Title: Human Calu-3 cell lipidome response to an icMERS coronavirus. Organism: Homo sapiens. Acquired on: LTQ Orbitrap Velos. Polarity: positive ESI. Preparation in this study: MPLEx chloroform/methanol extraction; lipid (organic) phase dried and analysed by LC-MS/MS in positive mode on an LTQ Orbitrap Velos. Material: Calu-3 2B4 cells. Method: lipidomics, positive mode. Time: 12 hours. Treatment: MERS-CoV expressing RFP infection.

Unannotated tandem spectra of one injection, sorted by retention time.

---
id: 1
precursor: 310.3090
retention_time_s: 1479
mz_array: [81.0479,83.0533,97.0552,109.1173,111.0672,121.0881,123.0667,125.1502,135.0628,136.9901,151.1107,239.2129,247.2343,274.2175,275.2243,280.2689,281.0697,292.2750,293.2546,310.3054]
intensity_array: [0.033,0.024,0.030,0.036,0.026,0.078,0.062,0.028,0.050,0.021,0.022,0.206,0.024,0.022,0.133,1.000,0.025,0.894,0.493,0.752]

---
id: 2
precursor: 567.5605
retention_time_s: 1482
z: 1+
mz_array: [223.2365,249.2698,265.3152,277.1050,282.3106,283.3140,284.2877,285.2907,286.3286,311.3383,361.3034,379.2644,391.2883,405.2803,419.4328,421.4414,423.4306,427.0141,427.6667,437.4083,451.5378,477.5433,479.3248,493.4953,495.5566,505.4346,507.5073,508.4397,509.4985,511.5289,522.5244,531.4329,535.5081,536.3433,549.5605,550.6191]
intensity_array: [0.023,0.026,0.022,0.024,0.161,0.575,1.000,0.479,0.277,0.039,0.037,0.037,0.030,0.027,0.029,0.052,0.079,0.059,0.026,0.040,0.022,0.041,0.059,0.076,0.253,0.038,0.161,0.028,0.050,0.073,0.023,0.028,0.036,0.031,0.362,0.050]

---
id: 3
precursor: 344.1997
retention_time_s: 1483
mz_array: [87.9910,98.0015,106.1318,134.0874,149.9405,190.0550,197.0556,204.1906,211.1340,217.1388,218.1774,232.1246,241.1670,244.0347,245.2657,258.1984,259.1625,260.1819,270.2267,273.2233,274.2504,276.2544,278.3359,280.2523,283.2987,285.2339,286.2848,288.2662,298.0661,300.3633,308.2768,309.2416,312.1964,326.3361,327.3086,340.1797]
intensity_array: [0.057,0.073,0.155,0.054,0.062,0.159,0.068,0.223,0.124,0.198,0.374,0.105,0.232,0.175,0.344,0.120,0.133,0.170,0.080,0.210,0.072,0.152,0.262,0.650,0.105,0.093,0.360,0.063,0.133,0.134,0.193,0.217,0.066,1.000,0.621,0.103]

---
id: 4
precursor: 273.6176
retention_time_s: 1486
mz_array: [119.0264,123.1003,148.0816,161.1140,176.1208,177.1747,189.1966,198.9938,210.1800,211.1939,212.2285,215.1824,217.2357,230.0033,231.2808,245.2707,255.2804,256.2798,257.2643]
intensity_array: [0.093,0.125,0.221,0.084,0.048,0.215,0.112,0.172,0.154,0.438,0.044,0.165,0.361,0.092,0.339,0.105,1.000,0.708,0.990]

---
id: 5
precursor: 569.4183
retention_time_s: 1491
mz_array: [283.2421,284.3103,285.3132,287.3112,288.2593,339.7139,365.3873,428.2535,429.0865,433.9387,465.4428,479.4459,481.3970,483.6864,496.6050,497.4400,509.3855,511.5062,533.4762,534.4045,535.1719,550.6809,551.4902,552.4581,560.6278]
intensity_array: [0.033,0.075,0.091,0.067,1.000,0.037,0.025,0.028,0.065,0.023,0.023,0.020,0.046,0.046,0.036,0.064,0.081,0.022,0.052,0.037,0.024,0.029,0.138,0.071,0.043]

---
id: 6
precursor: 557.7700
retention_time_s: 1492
mz_array: [201.1867,229.1584,245.2098,294.3040,296.7271,298.2861,306.2479,311.2599,313.2228,325.3423,327.2398,369.3327,371.3530,413.3788,416.6997,417.4031,418.1840,425.3194,427.3163,436.3697,451.0077,456.3320,460.4848,497.4537,498.3743,501.3292,513.4370,515.4368,521.7689,522.5097,523.4721,529.7991,535.9517,539.4078,540.5458,549.2441]
intensity_array: [0.116,0.097,0.096,0.207,0.155,0.104,0.112,0.144,0.120,0.127,0.102,0.120,0.140,0.095,0.377,0.215,0.118,0.169,0.092,0.131,0.124,0.096,0.108,0.260,0.177,0.166,0.092,0.086,0.147,0.306,0.098,0.121,0.092,0.836,1.000,0.132]

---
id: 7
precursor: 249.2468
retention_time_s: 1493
mz_array: [80.0229,81.0536,82.1126,96.0991,97.0867,107.0864,108.1313,109.1176,110.0757,121.0140,122.0294,123.1597,124.1070,125.1634,135.0631,136.0728,137.0544,138.1605,139.0289,150.1166,151.1658,153.1546,163.1418,164.1187,165.1207,166.1970,167.2119,178.1418,180.1481,192.1730,193.1735,208.1842,220.0608,221.2116,231.2103,232.0904]
intensity_array: [0.038,0.081,0.103,0.260,0.117,0.090,0.146,0.122,0.178,0.203,0.380,0.321,0.062,0.047,0.424,0.817,0.590,0.125,0.146,1.000,0.700,0.190,0.178,0.680,0.706,0.310,0.231,0.494,0.050,0.306,0.586,0.040,0.037,0.185,0.047,0.038]

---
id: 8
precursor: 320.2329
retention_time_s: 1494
mz_array: [99.0567,110.0731,130.9531,149.1777,163.1044,165.1880,178.0192,179.1147,180.1734,194.2409,198.2478,201.2126,207.0454,208.2582,209.2376,210.2396,219.9130,222.9252,225.1686,228.2587,236.2578,236.9442,243.1764,250.2535,251.2871,259.2185,262.2917,264.2207,274.3205,279.9958,285.0839,285.7295,292.2572,293.3463,303.2248,304.3379]
intensity_array: [0.114,0.060,0.048,0.035,0.040,0.048,0.098,0.043,0.114,0.040,0.057,0.042,0.074,0.068,0.060,0.048,0.064,0.063,0.107,0.105,0.079,0.112,0.073,0.056,0.079,0.068,0.122,0.076,0.125,0.056,0.447,0.042,0.108,0.055,1.000,0.175]

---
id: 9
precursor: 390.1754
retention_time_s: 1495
mz_array: [334.2715,390.1758]
intensity_array: [0.009,1.000]

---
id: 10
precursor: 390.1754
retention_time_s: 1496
mz_array: [107.9578,108.9899,125.9080,155.8864,164.9457,196.1059,205.1579,207.1787,223.1135,231.0882,251.0858,256.2602,262.2224,271.2668,273.2432,282.2570,283.3106,295.1714,298.3709,302.3183,305.2610,306.2846,307.1248,330.3078,332.2638,334.2871,336.3808,344.3463,345.2756,346.3600,352.3975,353.6567,355.3240,372.2862,373.4154,381.8138]
intensity_array: [0.217,0.039,0.038,0.044,0.056,0.067,0.041,0.046,0.058,0.043,0.043,0.048,0.117,0.060,0.045,0.070,0.057,0.073,0.110,0.100,1.000,0.144,0.063,0.068,0.123,0.458,0.104,0.094,0.053,0.082,0.216,0.114,0.120,0.727,0.627,0.049]

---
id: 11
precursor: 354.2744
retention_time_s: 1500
mz_array: [103.0752,110.1398,112.0947,144.9558,149.1042,151.1260,152.1762,164.1080,175.1846,175.8919,179.0876,181.0489,191.1089,194.2216,195.1952,210.2569,252.2785,265.3112,267.0372,269.0624,273.2316,281.2158,285.0415,290.3511,294.2745,295.2911,309.3599,310.3197,312.3503,318.3940,319.3799,326.4036,336.4044,337.3499,339.2017]
intensity_array: [0.536,0.035,0.057,0.027,0.056,0.063,0.054,0.025,0.303,0.023,0.028,0.024,0.034,0.243,0.051,0.032,0.045,0.052,0.761,0.074,0.026,0.027,0.335,0.056,0.109,0.039,0.049,0.049,0.076,0.150,0.193,0.322,1.000,0.786,0.058]

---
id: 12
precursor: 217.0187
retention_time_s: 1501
mz_array: [105.1101,115.1233,119.0326,129.0373,129.9985,130.9456,132.9791,147.0525,155.0760,157.1074,159.0547,161.1214,173.0661,189.0717,199.1239]
intensity_array: [0.102,0.030,0.048,0.046,0.045,0.037,0.119,0.407,0.546,0.531,0.168,0.077,1.000,0.194,0.640]

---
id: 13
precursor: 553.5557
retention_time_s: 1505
mz_array: [266.2572,270.2622,271.2771,272.2827,282.2785,283.2807,284.2910,535.4955]
intensity_array: [0.028,0.302,0.539,0.280,0.497,1.000,0.547,0.026]

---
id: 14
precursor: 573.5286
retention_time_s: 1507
mz_array: [172.1382,229.0324,237.0613,269.0293,292.2360,304.2358,311.1799,313.2810,318.2784,353.3165,401.1926,412.3284,433.8878,438.4597,443.3663,447.4917,453.2938,467.2554,476.3361,485.3570,489.3177,499.2507,513.3645,518.4480,520.5965,521.5184,528.8770,530.4582,531.3390,537.3345,538.6987,541.5447,555.5482,556.5688,557.5386,571.8831]
intensity_array: [0.067,0.029,0.029,0.037,0.113,0.617,0.045,0.035,0.036,0.035,0.039,0.032,1.000,0.047,0.054,0.031,0.039,0.033,0.041,0.031,0.036,0.032,0.061,0.034,0.044,0.048,0.067,0.066,0.043,0.042,0.055,0.052,0.419,0.406,0.126,0.029]

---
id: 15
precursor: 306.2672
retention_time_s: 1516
mz_array: [83.0213,125.9761,135.0387,142.1600,148.9994,151.0567,162.1248,165.1445,166.1119,173.1135,175.0515,176.0464,179.1946,196.1331,204.1665,205.2055,207.0437,208.1284,210.1848,218.2180,233.2444,236.2211,261.3009,271.3176,288.3326,289.2549,290.2414]
intensity_array: [0.044,0.024,0.058,0.022,0.021,0.054,0.021,0.090,0.053,0.024,0.090,0.029,0.026,0.023,0.020,0.039,0.023,0.033,0.021,0.044,0.022,0.042,0.034,0.369,0.146,1.000,0.023]

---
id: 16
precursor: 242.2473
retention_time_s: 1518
mz_array: [88.0888,102.0578,116.0877,129.1402,139.9959,150.0585,158.1887,166.1000,170.1440,182.0523,183.1620,196.2372,198.2242,199.1525,200.1754,206.2375,207.2034,214.0056,224.0760,225.1683,226.2137]
intensity_array: [0.256,0.071,0.024,0.026,0.072,0.048,0.022,0.053,0.029,0.024,0.068,0.040,0.038,0.078,0.036,0.110,0.211,0.134,0.317,1.000,0.040]

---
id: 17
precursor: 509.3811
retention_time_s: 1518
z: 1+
mz_array: [104.1068,105.1101,124.9998,181.0260,184.0733,240.0995,241.1027,437.3228,509.3804]
intensity_array: [0.149,0.008,0.016,0.043,0.059,0.067,0.008,0.014,1.000]

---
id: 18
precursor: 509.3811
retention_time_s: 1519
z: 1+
mz_array: [124.9702,171.0112,181.0673,184.1108,223.1078,228.2686,237.2242,240.0939,241.2108,282.3452,306.3080,307.2042,335.4080,343.2570,354.2880,367.7704,368.6554,379.2702,391.4216,419.4177,422.3547,424.0831,431.4578,435.4118,437.4027,438.4847,446.5369,449.3967,450.2311,451.3475,477.3746,491.4084,492.4592,493.4889]
intensity_array: [0.058,0.066,0.144,0.149,0.059,0.291,0.054,0.399,0.086,0.653,0.059,0.101,0.057,0.053,0.052,0.098,0.199,0.088,0.073,0.079,0.072,0.086,0.075,0.130,0.339,0.099,0.061,0.511,0.113,0.093,0.094,1.000,0.276,0.053]

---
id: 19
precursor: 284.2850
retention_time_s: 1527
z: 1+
mz_array: [150.1185,151.0432,157.0949,164.1588,178.1001,185.1310,199.1352,213.1512,247.2355,248.2131,249.2279,266.2549,267.2303]
intensity_array: [0.033,0.022,0.025,0.023,0.021,0.031,0.024,0.024,0.071,0.221,0.500,0.373,1.000]

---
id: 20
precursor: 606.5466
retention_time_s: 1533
mz_array: [162.9725,184.0643,265.2944,266.2408,291.3212,304.3435,305.2638,310.3069,311.2500,322.2579,324.3098,325.2473,335.2183,344.3374,369.2691,430.3183,465.6627,477.4866,487.4286,505.9944,519.6313,531.7985,532.7441,536.5118,542.6862,546.6911,548.6326,549.5535,550.6204,551.4409,562.4371,570.5903,577.3209,588.6150,589.4818,598.0818]
intensity_array: [0.082,0.114,0.268,0.385,0.113,0.080,0.066,0.108,0.079,0.100,0.216,0.231,0.088,0.104,0.105,0.074,0.383,0.079,0.090,0.084,0.109,0.127,0.185,0.089,0.076,0.315,0.149,0.091,0.100,0.063,0.099,0.083,0.065,1.000,0.360,0.103]

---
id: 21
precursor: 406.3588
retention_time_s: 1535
mz_array: [116.8625,146.0805,198.7883,344.1955,346.1893,347.1932,360.2560,362.2068,364.2002,389.3382]
intensity_array: [0.042,0.056,0.050,0.185,1.000,0.069,0.050,0.060,0.293,0.085]

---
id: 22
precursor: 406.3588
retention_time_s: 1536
mz_array: [107.0083,123.0437,136.8739,149.1804,171.1918,191.1864,235.1529,235.9954,237.2487,246.1915,263.1588,282.3052,284.8402,290.1978,291.3385,294.1701,304.3110,315.3383,322.3204,329.1229,332.2704,343.2266,344.2838,346.2263,347.2472,348.3899,349.2792,360.2338,361.3750,364.3413,365.3670,370.2299,378.4094,388.3340,389.3834,396.9224]
intensity_array: [0.046,0.033,0.037,0.040,0.049,0.033,0.105,0.032,0.036,0.035,0.038,0.078,0.049,0.041,0.047,0.040,0.116,0.051,0.067,0.059,0.031,0.200,0.302,1.000,0.285,0.063,0.045,0.104,0.058,0.113,0.037,0.110,0.047,0.830,0.718,0.037]

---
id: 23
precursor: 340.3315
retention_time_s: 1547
mz_array: [83.0556,95.0396,97.0244,111.0087,136.0482,150.0509,151.1451,166.0515,172.0355,175.1411,178.1464,191.1485,199.0973,200.1141,208.9705,210.1539,213.1943,214.2294,226.1284,249.7243,256.3076,265.1435,266.3188,267.2774,269.2776,279.1831,280.1291,282.2610,284.2123,287.3605,295.3043,308.2987,309.3129,322.3260,323.2521,324.9190]
intensity_array: [0.028,0.051,0.074,0.048,0.028,0.031,0.087,0.035,0.035,0.034,0.034,0.056,0.075,0.032,0.061,0.056,0.039,0.046,0.067,0.033,0.061,0.050,0.233,0.106,0.193,0.029,0.154,0.041,0.090,0.096,0.073,0.043,0.269,1.000,0.304,0.058]

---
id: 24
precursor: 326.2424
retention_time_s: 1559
mz_array: [266.9897,298.3109,308.2942,326.2430]
intensity_array: [0.006,0.009,0.014,1.000]

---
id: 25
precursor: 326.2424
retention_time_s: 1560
mz_array: [88.0901,101.1046,109.1338,151.0912,156.0594,175.0613,179.1332,180.0358,183.1000,206.1497,210.1490,228.2767,238.0955,239.2566,240.9836,250.9462,256.2485,263.2219,266.1714,267.1698,269.2064,280.1801,281.3065,284.1559,290.2288,291.3171,295.7572,298.3437,299.0159,308.2836,309.2929,318.1436]
intensity_array: [0.259,0.026,0.039,0.040,0.037,0.073,0.024,0.022,0.038,0.044,0.023,0.022,0.061,0.031,0.072,0.371,0.028,0.053,0.082,0.063,0.027,0.096,0.087,0.121,0.077,0.034,0.026,0.308,0.028,1.000,0.251,0.027]

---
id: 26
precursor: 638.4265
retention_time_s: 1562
mz_array: [128.9538,184.0733,393.0860,394.0887,525.1805,526.1832,581.2429,582.2457]
intensity_array: [0.027,0.232,0.050,0.033,0.042,0.187,0.115,1.000]

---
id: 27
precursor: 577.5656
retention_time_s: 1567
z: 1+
mz_array: [270.2555,282.2902,291.3213,296.2749,308.2737,472.1214,541.6728,559.5193,560.5544,569.1572]
intensity_array: [0.124,0.215,0.104,0.197,1.000,0.026,0.029,0.150,0.068,0.139]

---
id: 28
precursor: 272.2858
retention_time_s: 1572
mz_array: [71.0959,88.0334,106.9927,122.0510,123.1548,126.0584,129.1481,130.0283,139.0713,159.1697,161.1696,168.1736,210.1003,214.0993,215.1839,216.1188,226.2192,230.2110,231.1201,237.2411,254.2351,255.1950]
intensity_array: [0.039,0.083,0.035,0.187,0.027,0.029,0.027,0.087,0.063,0.062,0.110,0.029,0.049,0.050,0.025,0.037,0.085,0.426,0.059,0.082,0.266,1.000]

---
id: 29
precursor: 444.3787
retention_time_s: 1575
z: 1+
mz_array: [171.0988,176.9923,218.0771,311.2947,365.3031,444.3763]
intensity_array: [0.080,1.000,0.073,0.525,0.153,0.186]

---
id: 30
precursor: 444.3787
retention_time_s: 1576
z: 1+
mz_array: [123.0684,176.8979,185.0278,194.1929,211.0461,245.2064,250.2433,285.3228,286.3299,311.2951,313.2314,325.2489,326.3030,346.6577,347.3316,350.1850,360.2400,365.3270,374.3320,381.2925,382.6678,384.3381,385.2021,386.4075,387.4320,388.3009,399.3757,400.2908,401.3142,409.3900,418.2269,426.3447,427.3631,429.0524,435.9363,444.3848]
intensity_array: [0.081,0.510,0.056,0.041,0.047,0.038,0.052,0.084,0.053,1.000,0.071,0.056,0.162,0.044,0.116,0.062,0.080,0.178,0.040,0.116,0.077,0.325,0.111,0.188,0.070,0.048,0.250,0.062,0.037,0.126,0.057,0.422,0.437,0.195,0.038,0.396]

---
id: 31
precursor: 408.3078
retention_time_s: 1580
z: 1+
mz_array: [165.1160,197.1483,206.1501,220.1599,221.1252,222.1425,248.2785,249.1773,250.1096,250.9043,266.1201,266.9138,294.2469,295.1744,323.0623,326.3104,327.2425,334.3259,348.3053,349.3792,350.4125,362.3228,363.3285,373.3257,390.3890,391.3486,406.3130,408.3032]
intensity_array: [0.021,0.022,0.022,0.104,0.810,0.163,0.039,0.268,1.000,0.027,0.646,0.027,0.035,0.026,0.029,0.047,0.050,0.098,0.080,0.022,0.020,0.465,0.303,0.053,0.169,0.174,0.107,0.029]

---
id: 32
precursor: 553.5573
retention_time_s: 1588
mz_array: [197.0231,219.2633,228.1589,239.1237,255.0894,265.2917,266.2939,270.2287,271.2719,281.0690,282.2518,283.2523,284.3089,304.0313,311.3290,327.2516,344.2610,364.2821,433.3338,434.3929,446.5047,463.4517,465.5059,467.3125,468.2870,492.3685,493.3513,495.3437,497.2700,507.5093,509.4568,518.4854,535.5505,536.3647,537.5154,553.5583]
intensity_array: [0.030,0.030,0.023,0.028,0.028,0.036,0.058,0.699,0.789,0.023,0.477,1.000,0.736,0.024,0.048,0.038,0.029,0.037,0.047,0.024,0.020,0.044,0.073,0.044,0.083,0.047,0.083,0.021,0.029,0.030,0.042,0.041,0.271,0.107,0.055,0.039]

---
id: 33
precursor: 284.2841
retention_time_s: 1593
mz_array: [137.0615,185.1366,199.1947,214.1863,228.2251,247.2303,248.2352,249.2364,266.2244,267.2505]
intensity_array: [0.025,0.024,0.025,0.032,0.024,0.064,0.128,0.540,0.252,1.000]

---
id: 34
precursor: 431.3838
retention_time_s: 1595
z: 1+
mz_array: [98.9838,109.9944,112.0150,117.0370,126.8983,168.1013,200.1719,208.9538,209.1890,273.9264,299.2109,311.2953,312.2974,396.4079,405.1376]
intensity_array: [1.000,0.025,0.027,0.027,0.027,0.030,0.026,0.077,0.030,0.030,0.032,0.101,0.380,0.030,0.028]

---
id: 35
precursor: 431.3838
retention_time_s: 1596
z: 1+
mz_array: [98.8998,107.1174,131.0271,149.1535,163.0630,165.0846,173.1264,175.0721,181.1283,191.1922,198.2046,208.1248,209.0503,211.1024,227.1578,228.1835,242.9383,244.1323,311.3530,312.3111,318.9022,320.9484,342.9991,346.2815,361.1576,368.2916,371.3398,372.1660,373.0945,375.1457,385.7628,386.8763,395.3922,413.3424,414.3973,415.3545]
intensity_array: [0.036,0.047,0.047,0.038,0.090,0.037,0.173,0.039,0.078,0.031,0.031,0.049,0.111,0.048,0.032,0.184,0.039,1.000,0.146,0.204,0.240,0.422,0.080,0.066,0.041,0.036,0.111,0.032,0.033,0.073,0.032,0.035,0.068,0.212,0.099,0.086]

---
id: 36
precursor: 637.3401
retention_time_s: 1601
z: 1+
mz_array: [147.1168,165.0312,173.0361,229.0989,239.0833,241.0626,297.1251,337.0237,353.1877,393.0865,469.1130,469.1568,525.1528,525.2219,581.2029,581.2841,637.3416]
intensity_array: [0.036,0.456,0.023,0.056,0.051,0.167,0.250,0.052,1.000,0.065,0.022,0.026,0.042,0.225,0.035,0.379,0.149]

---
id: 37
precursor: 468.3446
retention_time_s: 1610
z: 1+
mz_array: [98.9842,123.0642,137.0956,142.0264,155.0104,164.9200,173.0226,190.1818,223.0336,241.0632,294.3157,295.3187,296.3221,297.1244,304.8416,312.3257,313.3284,314.3317,327.3251,394.2993,401.7416,413.0482,418.1395,425.2963,449.3173,450.3259]
intensity_array: [0.063,0.037,0.036,0.077,0.073,0.282,0.049,0.037,0.034,0.046,0.549,0.431,1.000,0.060,0.037,0.191,0.158,0.385,0.048,0.157,0.031,0.068,0.042,0.048,0.034,0.310]

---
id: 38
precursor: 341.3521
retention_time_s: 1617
mz_array: [109.1020,112.9987,128.9534,187.0635,225.2398,234.9188,307.8654,324.9861,325.9849]
intensity_array: [0.115,0.091,1.000,0.091,0.086,0.211,0.110,0.359,0.172]

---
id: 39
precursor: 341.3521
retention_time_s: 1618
mz_array: [82.9872,95.1183,109.1471,113.1125,115.1227,134.0061,137.1010,151.1546,161.1362,167.2142,171.0583,182.1825,197.2496,203.2079,205.1771,209.1738,211.1784,217.1563,221.2405,227.2330,244.1068,251.2718,257.2191,263.3250,267.2188,269.2199,289.1360,295.2510,297.2313,298.2350,306.3428,309.2888,310.1310,314.7222,323.3880,325.1724]
intensity_array: [0.051,0.059,0.065,0.079,0.116,0.046,0.067,0.042,0.067,0.149,0.158,0.042,0.121,0.058,0.058,0.137,0.105,0.135,0.093,0.073,0.114,0.076,0.131,0.114,0.282,0.328,0.077,0.091,0.141,0.056,0.315,0.066,0.120,0.133,1.000,0.310]

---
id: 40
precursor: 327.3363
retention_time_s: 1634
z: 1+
mz_array: [99.1375,109.0859,111.1387,121.1091,123.0377,137.1398,167.2108,175.0065,177.1764,197.1356,211.2669,221.2093,223.2621,235.1259,239.2284,243.1598,249.1839,251.0093,252.1654,253.2236,254.3136,267.2492,269.2823,270.0258,281.3471,282.3366,291.2866,292.2193,309.3423,310.3386]
intensity_array: [0.023,0.039,0.026,0.027,0.040,0.046,0.021,0.051,0.021,0.036,0.023,0.065,0.048,0.043,0.039,0.113,0.026,0.732,0.111,0.028,0.031,0.111,0.078,0.030,0.101,0.159,0.026,0.046,1.000,0.267]
